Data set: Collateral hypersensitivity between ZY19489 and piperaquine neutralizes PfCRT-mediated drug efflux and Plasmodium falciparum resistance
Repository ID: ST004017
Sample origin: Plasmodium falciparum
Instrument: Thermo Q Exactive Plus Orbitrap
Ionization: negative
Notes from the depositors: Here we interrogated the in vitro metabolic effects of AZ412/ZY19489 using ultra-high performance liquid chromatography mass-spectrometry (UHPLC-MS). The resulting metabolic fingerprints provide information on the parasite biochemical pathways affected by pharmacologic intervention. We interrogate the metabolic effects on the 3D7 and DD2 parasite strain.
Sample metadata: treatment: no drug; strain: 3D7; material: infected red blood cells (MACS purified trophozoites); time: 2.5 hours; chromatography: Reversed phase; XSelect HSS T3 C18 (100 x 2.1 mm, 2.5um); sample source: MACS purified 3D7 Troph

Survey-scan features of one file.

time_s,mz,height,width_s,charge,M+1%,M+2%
1177,304.194,5.8e4,10,-,-,-
1178,263.214,4.4e5,5,1,18,-
1178,495.345,1.4e5,5,-,-,-
1178,364.182,1.4e5,5,-,-,-
1178,484.413,1.3e5,6,-,-,-
1178,304.170,1.3e5,5,-,-,-
1178,257.177,9.0e4,5,-,-,-
1178,567.403,8.6e4,4,-,-,-
1178,330.210,8.3e4,3,-,-,-
1178,622.482,8.1e4,2,-,-,-
1178,564.403,7.9e4,3,-,-,-
1178,638.478,7.7e4,3,-,-,-
1178,591.440,7.5e4,4,-,-,-
1178,559.375,6.7e4,2,-,-,-
1178,341.318,6.5e4,9,-,-,-
1178,497.361,5.7e4,2,-,-,-
1178,323.235,2.8e5,7,1,22,-
1178,350.196,2.3e5,5,-,-,-
1178,395.257,1.9e5,21,-,-,-
1178,404.228,1.8e5,10,-,-,-
1178,636.534,1.7e5,5,1,47,-
1178,301.251,1.5e5,7,-,-,-
1178,265.193,1.4e5,9,-,-,-
1178,592.435,1.3e5,5,-,-,-
1178,551.408,1.2e5,6,-,-,-
1178,386.276,1.0e5,22,-,-,-
1178,623.100,9.8e4,4,-,-,-
1178,380.293,8.1e4,23,-,-,-
1178,398.267,8.0e4,6,-,-,-
1178,716.336,6.8e4,3,-,-,-
1178,426.324,6.8e4,6,-,-,-
1178,410.340,6.8e4,7,-,-,-
1178,562.424,6.5e4,6,-,-,-
1178,308.260,6.4e4,3,-,-,-
1178,372.224,6.2e4,3,-,-,-
1178,328.241,6.1e4,4,-,-,-
1178,618.451,5.9e4,3,-,-,-
1178,514.286,5.8e4,3,-,-,-
1178,481.366,5.7e4,3,-,-,-
1178,467.223,5.5e4,3,-,-,-
1178,549.392,5.5e4,7,-,-,-
1179,280.180,3.1e5,5,1,16,-
1179,294.209,3.1e5,13,-,-,-
1179,293.188,3.1e5,5,1,23,-
1179,536.372,2.8e5,5,1,30,-
1179,358.225,2.3e5,77,1,25,-
1179,348.219,2.1e5,35,-,-,-
1179,373.245,1.7e5,7,-,-,-
1179,608.430,1.5e5,5,-,-,-
1179,355.298,1.4e5,10,-,-,-
1179,470.398,1.4e5,7,-,-,-
1179,359.212,1.3e5,6,-,-,-
1179,403.232,8.6e4,13,-,-,-
1179,404.264,8.4e4,14,-,-,-
1179,745.515,8.1e4,2,-,-,-
1179,258.172,7.9e4,6,-,-,-
1179,465.146,7.0e4,3,-,-,-
1179,367.298,6.4e4,18,-,-,-
1179,483.345,6.2e4,5,-,-,-
1179,372.215,2.3e5,6,-,-,-
1179,603.440,1.9e5,4,1,32,-
1179,279.161,1.5e5,5,-,-,-
1179,441.171,9.6e4,5,-,-,-
1179,407.270,8.5e4,20,-,-,-
1179,356.265,7.4e4,17,-,-,-
1179,250.154,7.0e4,4,-,-,-
1179,609.461,6.5e4,4,-,-,-
1180,286.203,3.6e5,11,1,16,-
1180,385.180,2.6e5,5,1,19,-
1180,391.275,2.5e5,9,-,-,-
1180,332.245,1.7e5,6,-,-,-
1180,405.260,1.7e5,15,-,-,-
1180,352.262,1.1e5,5,-,-,-
1180,393.272,8.4e4,7,-,-,-
1180,919.234,6.6e4,3,-,-,-
1181,316.229,1.6e5,6,-,-,-
1181,396.241,1.4e5,19,-,-,-
1181,644.467,1.1e5,3,-,-,-
1181,661.555,8.2e4,5,-,-,-
1181,368.293,8.1e4,9,-,-,-
1181,415.355,7.5e4,5,-,-,-
1181,410.275,7.4e4,7,-,-,-
1181,547.257,6.8e4,3,-,-,-
1181,282.228,5.8e4,3,-,-,-
1181,332.224,2.8e5,6,1,21,-
1181,440.265,2.4e5,5,-,-,-
1181,385.228,2.1e5,7,1,23,40
1181,494.398,1.5e5,5,1,27,-
1181,373.235,1.4e5,12,-,-,-
1181,439.268,1.0e5,5,-,-,-
1181,561.393,7.9e4,5,-,-,-
1181,258.208,7.9e4,7,-,-,-
1181,269.224,6.0e4,5,-,-,-
1181,392.319,5.6e4,5,-,-,-
1182,453.371,5.5e5,6,1,30,-
1182,371.256,4.7e5,9,1,20,-
1182,370.217,3.7e5,5,1,27,-
1182,318.230,2.5e5,7,-,-,-
1182,336.219,2.2e5,29,1,25,-
1182,322.240,1.9e5,12,-,-,-
1182,347.235,1.8e5,21,-,-,-
1182,369.313,1.3e5,10,-,-,-
1182,386.212,1.3e5,5,-,-,-
1182,393.350,1.1e5,7,-,-,-
1182,361.228,1.0e5,12,-,-,-
1182,357.229,1.0e5,10,-,-,-
1182,347.212,8.3e4,7,-,-,-
1182,439.347,6.4e4,2,-,-,-
1182,379.225,6.4e4,9,-,-,-
1182,340.250,2.2e5,7,-,-,-
1182,364.251,2.2e5,12,1,27,-
1182,392.210,1.1e5,5,-,-,-
1182,325.203,1.0e5,14,-,-,-
1182,416.303,7.5e4,5,-,-,-
1182,374.235,6.3e4,5,-,-,-
1182,280.229,5.9e4,4,-,-,-
1183,285.127,5.4e5,5,1,17,-
1183,305.209,3.3e5,5,1,15,-
1183,296.224,1.7e5,6,-,-,-
1183,435.271,1.6e5,5,-,-,-
1183,294.220,1.2e5,6,-,-,-
1183,354.240,1.1e5,6,-,-,-
1183,526.497,9.4e4,6,-,-,-
1183,434.274,8.5e4,5,-,-,-
1183,293.225,8.0e4,9,-,-,-
1183,523.340,7.1e4,4,-,-,-
1183,464.303,2.4e5,5,1,24,-
1183,345.277,7.3e4,11,-,-,-
1183,418.262,5.8e4,4,-,-,-
1184,316.170,1.6e5,6,-,-,-
1184,328.170,1.1e5,5,-,-,-
1184,293.196,9.5e4,6,-,-,-
1184,406.262,9.3e4,14,-,-,-
1184,331.181,8.6e4,8,-,-,-
1184,331.225,8.0e4,9,-,-,-
1184,283.111,7.9e4,3,-,-,-
1184,444.309,6.8e4,6,-,-,-
1184,507.345,6.0e4,4,-,-,-
1185,384.241,3.3e5,7,1,20,-
1185,362.283,2.5e5,6,1,24,-
1185,425.267,1.5e5,13,-,-,-
1185,441.251,1.5e5,4,-,-,-
1185,438.288,1.4e5,10,-,-,-
1185,276.198,1.1e5,7,-,-,-
1185,393.230,1.0e5,4,-,-,-
1185,377.246,9.1e4,68,-,-,-
1185,664.445,9.0e4,4,-,-,-
1185,328.287,8.7e4,15,-,-,-
1185,455.267,8.7e4,3,-,-,-
1185,669.166,8.5e4,3,-,-,-
1185,323.272,8.5e4,9,-,-,-
1185,421.242,7.4e4,4,-,-,-
1185,887.426,7.2e4,3,-,-,-
1185,579.195,7.1e4,3,-,-,-
1185,400.272,6.3e4,11,-,-,-
1185,343.214,6.3e4,3,-,-,-
1185,503.244,6.3e4,3,-,-,-
1185,318.167,6.2e4,4,-,-,-
1185,422.257,6.1e4,10,-,-,-
1185,387.252,6.0e4,11,-,-,-
1185,320.188,5.8e4,13,-,-,-
1185,251.153,4.8e5,5,1,14,-
1185,622.398,2.4e5,5,1,36,-
1185,386.256,2.2e5,17,-,-,-
1185,477.248,2.0e5,4,-,-,-
1185,389.246,1.0e5,10,-,-,-
1185,307.204,9.2e4,10,-,-,-
1185,420.325,9.0e4,6,-,-,-
1185,571.210,8.9e4,4,-,-,-
1185,640.352,8.4e4,5,-,-,-
1185,376.251,7.6e4,7,-,-,-
1185,763.515,7.2e4,3,-,-,-
1185,501.251,6.8e4,3,-,-,-
1185,419.233,6.2e4,6,-,-,-
1186,459.204,4.4e5,6,1,26,-
1186,449.175,2.8e5,6,1,22,28
1186,426.343,1.0e5,9,-,-,-
1186,376.234,9.1e4,6,-,-,-
1186,285.227,7.5e4,6,-,-,-
1186,458.241,5.7e4,3,-,-,-
1186,318.185,3.6e5,6,1,16,33
1186,313.214,2.9e5,18,-,-,-
1186,306.185,7.6e4,9,-,-,-
1186,362.246,7.4e4,7,-,-,-
1186,571.330,6.7e4,3,-,-,-
1186,436.272,6.5e4,69,-,-,-
1186,398.237,5.9e4,3,-,-,-
1186,375.207,5.7e4,4,-,-,-
1186,823.551,5.7e4,2,-,-,-
1187,290.177,2.9e5,6,1,22,-
1187,805.598,1.0e5,3,-,-,-
1187,350.283,1.0e5,7,-,-,-
1187,542.481,6.7e4,3,-,-,-
1187,621.523,5.4e5,5,1,40,-
1187,277.145,3.9e5,5,1,17,-
1187,609.523,3.5e5,5,1,38,-
1187,291.161,1.9e5,5,-,-,-
1187,607.508,1.5e5,5,-,-,-
1187,373.228,1.1e5,6,-,-,-
1187,430.339,1.1e5,4,-,-,-
